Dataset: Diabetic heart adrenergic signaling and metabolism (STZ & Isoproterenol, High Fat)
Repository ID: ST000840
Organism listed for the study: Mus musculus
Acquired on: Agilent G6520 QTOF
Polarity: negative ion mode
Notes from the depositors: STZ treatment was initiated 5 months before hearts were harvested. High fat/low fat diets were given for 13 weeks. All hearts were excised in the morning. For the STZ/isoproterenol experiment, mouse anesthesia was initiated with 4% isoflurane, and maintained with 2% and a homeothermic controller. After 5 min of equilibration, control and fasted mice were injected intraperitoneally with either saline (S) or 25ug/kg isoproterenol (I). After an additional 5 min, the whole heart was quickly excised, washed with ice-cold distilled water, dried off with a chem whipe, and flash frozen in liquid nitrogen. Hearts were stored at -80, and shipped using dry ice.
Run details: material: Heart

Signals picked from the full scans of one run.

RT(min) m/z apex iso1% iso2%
23.59 638.785 8.5e2 58 -
23.59 111.010 7.3e2 - -
23.60 603.959 1.4e3 - -
23.60 328.045 1.3e3 - -
23.60 535.810 1.2e3 - -
23.60 641.941 1.1e3 - -
23.60 511.981 1.0e3 - -
23.60 265.009 9.5e2 - -
23.60 685.949 7.9e2 - -
23.62 518.851 1.3e3 - -
23.62 473.847 1.0e3 - -
23.62 621.968 6.9e2 - -
23.64 430.836 1.0e3 - -
23.65 370.870 1.7e3 - -
23.65 558.064 1.4e3 - -
23.65 294.891 1.4e3 - -
23.65 476.840 1.3e3 42 -
23.65 458.834 7.8e2 - -
23.65 275.018 7.0e2 - -
23.67 350.861 1.6e3 - -
23.67 766.020 1.2e3 - -
23.67 247.049 1.0e3 - -
23.67 536.815 8.7e2 - -
23.70 579.815 6.9e2 - -
23.72 463.269 7.3e2 - -
23.72 939.001 7.1e2 - -
23.73 438.950 1.7e3 - -
23.73 476.846 1.1e3 - -
23.73 1005.009 7.1e2 - -
23.75 241.013 1.4e3 - -
23.75 318.887 1.2e3 - -
23.75 268.904 6.9e2 - -
23.77 259.021 7.9e2 - -
23.78 96.971 1.5e3 - -
23.78 176.929 1.2e3 - -
23.78 273.883 1.1e3 - -
23.78 264.010 1.0e3 - -
23.78 700.966 8.1e2 - -
23.80 376.945 1.7e3 - -
23.80 458.924 1.6e3 - -
23.80 743.053 1.1e3 - -
23.80 362.945 9.7e2 - -
23.80 418.928 8.5e2 - -
23.80 289.913 6.8e2 - -
23.82 424.952 1.1e3 - -
23.82 158.924 8.6e2 - -
23.83 366.992 1.3e3 - -
23.83 380.915 1.1e3 - -
23.83 516.939 7.0e2 - -
23.85 176.924 1.3e3 - -
23.85 475.841 1.2e3 - -
23.85 285.052 6.9e2 - -
23.88 434.298 7.7e2 - -
23.90 275.106 9.5e2 - -
23.90 177.042 7.8e2 - -
23.92 807.998 1.4e3 - -
23.93 397.537 7.3e2 - -
23.98 276.933 1.0e3 - -
23.98 275.017 7.1e2 - -
24.03 259.921 1.6e3 - -
24.07 500.841 7.2e2 - -
24.07 325.021 7.0e2 - -
24.10 293.892 1.5e3 - -
24.10 365.890 7.4e2 - -
24.10 441.873 7.2e2 - -
24.12 137.937 7.7e2 - -
24.12 503.278 7.4e2 - -
24.13 230.918 1.5e3 - -
24.13 247.048 1.0e3 - -
24.13 316.885 7.1e2 - -
24.17 489.280 9.1e2 - -
24.18 330.920 1.4e3 - -
24.20 332.916 1.1e3 - -
24.20 442.870 9.5e2 - -
24.22 366.889 1.7e3 - -
24.22 289.912 9.4e2 - -
24.23 134.972 8.5e2 - -
24.25 318.888 1.5e3 - -
24.25 268.901 8.4e2 - -
24.25 297.823 7.6e2 - -
24.27 209.936 8.7e2 - -
24.28 518.852 8.5e2 - -
24.30 197.958 9.0e2 - -
24.32 314.908 1.7e3 - -
24.32 177.043 8.5e2 - -
24.32 711.940 7.3e2 - -
24.33 233.044 1.4e3 - -
24.33 500.841 9.1e2 - -
24.33 255.233 7.9e2 - -
24.33 283.264 7.7e2 - -
24.35 290.902 1.1e3 - -
24.36 216.917 7.4e2 - -
24.36 280.906 7.3e2 - -
24.40 439.880 8.1e2 - -
24.43 138.940 9.9e2 - -
24.43 289.910 9.4e2 - -
24.43 192.070 7.5e2 - -
24.45 209.934 1.1e3 - -
24.45 290.905 9.5e2 - -
24.46 313.908 9.8e2 - -
24.46 137.938 8.4e2 - -
24.48 275.103 8.9e2 - -
24.50 276.934 1.1e3 - -
24.51 253.023 7.9e2 - -
24.56 247.044 1.1e3 - -
24.60 176.927 1.0e3 - -
24.61 463.269 7.1e2 - -
24.63 247.050 9.7e2 - -
24.63 316.884 8.5e2 - -
24.63 423.276 6.9e2 - -
24.65 366.891 1.4e3 - -
24.65 1010.006 7.4e2 - -
24.68 358.881 8.7e2 - -
24.70 463.275 7.5e2 - -
24.71 138.940 1.0e3 - -
24.73 365.897 7.1e2 - -
24.75 514.954 1.1e3 - -
24.75 439.876 7.4e2 - -
24.76 177.039 7.4e2 - -
24.76 134.973 7.0e2 - -
24.78 116.931 9.9e2 - -
24.80 466.005 1.0e3 - -
24.80 758.062 9.7e2 - -
24.80 938.009 7.5e2 - -
24.81 520.998 1.5e3 - -
24.81 318.891 1.1e3 - -
24.81 436.971 8.6e2 - -
24.81 563.955 8.0e2 - -
24.81 388.548 7.0e2 - -
24.83 598.975 1.2e3 - -
24.83 476.844 1.2e3 - -
24.83 623.965 1.0e3 - -
24.83 137.936 6.9e2 - -
24.85 476.840 1.4e3 - -
24.85 230.916 1.1e3 - -
24.85 907.022 9.4e2 - -
24.85 675.948 8.6e2 45 -
24.85 523.954 8.1e2 - -
24.85 645.951 6.9e2 - -
24.86 473.847 1.2e3 - -
24.86 605.961 8.0e2 - -
24.88 372.973 1.2e3 - -
24.90 499.976 1.4e3 - -
24.90 579.959 1.2e3 - -
24.90 558.065 9.6e2 - -
24.90 176.928 7.7e2 - -
24.90 177.038 7.2e2 - -
24.91 475.844 1.6e3 - -
24.91 293.892 1.5e3 - -
24.91 340.983 1.0e3 - -
24.91 253.021 8.8e2 - -
24.91 247.049 8.7e2 - -
24.91 439.880 7.8e2 - -
24.91 799.096 7.2e2 - -
24.93 338.988 1.5e3 - -
24.93 344.040 9.9e2 - -
24.93 500.844 9.4e2 - -
24.93 1122.019 9.3e2 - -
24.96 156.950 1.7e3 - -
24.96 195.908 9.5e2 - -
24.96 784.072 8.6e2 - -
24.98 380.544 1.7e3 - -
24.98 233.043 1.1e3 - -
24.98 638.783 9.5e2 - -
24.98 294.893 9.3e2 - -
25.00 529.529 1.4e3 - -
25.00 146.029 7.5e2 - -
25.00 414.876 7.4e2 - -
25.01 503.517 8.1e2 - -
25.01 457.831 7.8e2 - -
25.01 494.532 7.6e2 - -
25.03 463.524 1.7e3 - -
25.03 520.524 1.4e3 46 -
25.03 357.092 9.8e2 - -
25.03 550.507 9.6e2 - -
25.03 1006.023 9.4e2 - -
25.03 580.495 7.8e2 - -
25.03 575.088 7.6e2 - -
25.03 283.264 7.5e2 - -
25.03 524.512 7.2e2 - -
25.04 827.093 1.5e3 54 -
25.04 838.086 1.4e3 54 -
25.04 518.851 1.1e3 - -
25.04 894.075 8.0e2 - -
25.04 819.101 8.0e2 - -
25.04 530.531 7.2e2 - -
25.06 272.957 1.6e3 - -
25.06 346.058 1.6e3 - -
25.06 868.055 1.5e3 51 36
25.06 911.041 1.5e3 - -
25.06 816.105 1.4e3 50 -
25.06 393.539 1.2e3 - -
25.06 729.153 1.2e3 42 -
25.06 407.056 9.5e2 - -
25.06 454.038 9.4e2 53 -
25.06 439.875 8.2e2 - -
25.06 577.820 8.1e2 - -
25.06 490.537 7.8e2 - -
25.08 315.024 1.4e3 - -
25.08 422.534 1.2e3 - -
